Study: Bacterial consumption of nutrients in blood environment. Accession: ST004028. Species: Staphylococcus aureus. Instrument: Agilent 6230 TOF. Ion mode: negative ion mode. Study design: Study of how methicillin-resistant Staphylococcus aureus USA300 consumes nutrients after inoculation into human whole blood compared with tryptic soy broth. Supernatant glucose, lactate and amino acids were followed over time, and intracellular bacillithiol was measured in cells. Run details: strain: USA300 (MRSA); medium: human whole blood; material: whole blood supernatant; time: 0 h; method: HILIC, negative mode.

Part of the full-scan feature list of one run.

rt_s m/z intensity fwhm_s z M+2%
96 169.832 1.2e5 12 - -
96 281.030 7.5e4 9 - -
96 334.113 7.2e4 17 - -
96 185.023 6.2e4 18 - -
96 423.131 6.0e4 8 - -
96 365.125 5.5e4 18 - -
97 348.130 1.4e5 5 - -
97 366.122 8.7e4 18 - -
97 315.091 5.8e4 10 - -
98 956.974 2.8e5 55 - -
98 134.943 2.5e5 31 - -
98 333.066 4.8e4 20 - -
99 179.055 9.2e5 15 - -
99 243.060 2.9e5 10 1 -
99 165.038 1.9e5 13 - -
99 347.083 1.6e5 18 - -
99 359.049 9.7e4 21 - -
99 267.064 6.7e4 7 1 -
99 345.102 4.7e4 9 - -
99 377.062 4.5e4 19 - -
100 359.116 1.9e5 10 - -
100 305.050 1.6e5 5 - -
100 425.110 8.4e4 9 - -
101 473.046 1.6e5 5 - -
101 411.092 1.3e5 7 1 -
101 641.073 5.5e4 5 1 -
101 275.044 5.1e4 4 - -
101 569.257 4.6e4 6 1 -
102 145.922 8.0e4 7 - -
102 1065.924 4.6e4 5 1 -
103 335.048 1.3e6 19 1 3
103 144.922 5.9e5 7 - -
103 621.227 1.2e5 14 1 -
103 115.919 5.7e4 6 - -
103 371.102 4.6e4 13 1 -
103 357.034 4.5e4 6 - -
104 433.025 1.7e5 8 1 -
105 251.043 2.0e5 21 1 39
105 379.133 1.5e5 8 1 -
105 415.146 7.5e4 9 1 -
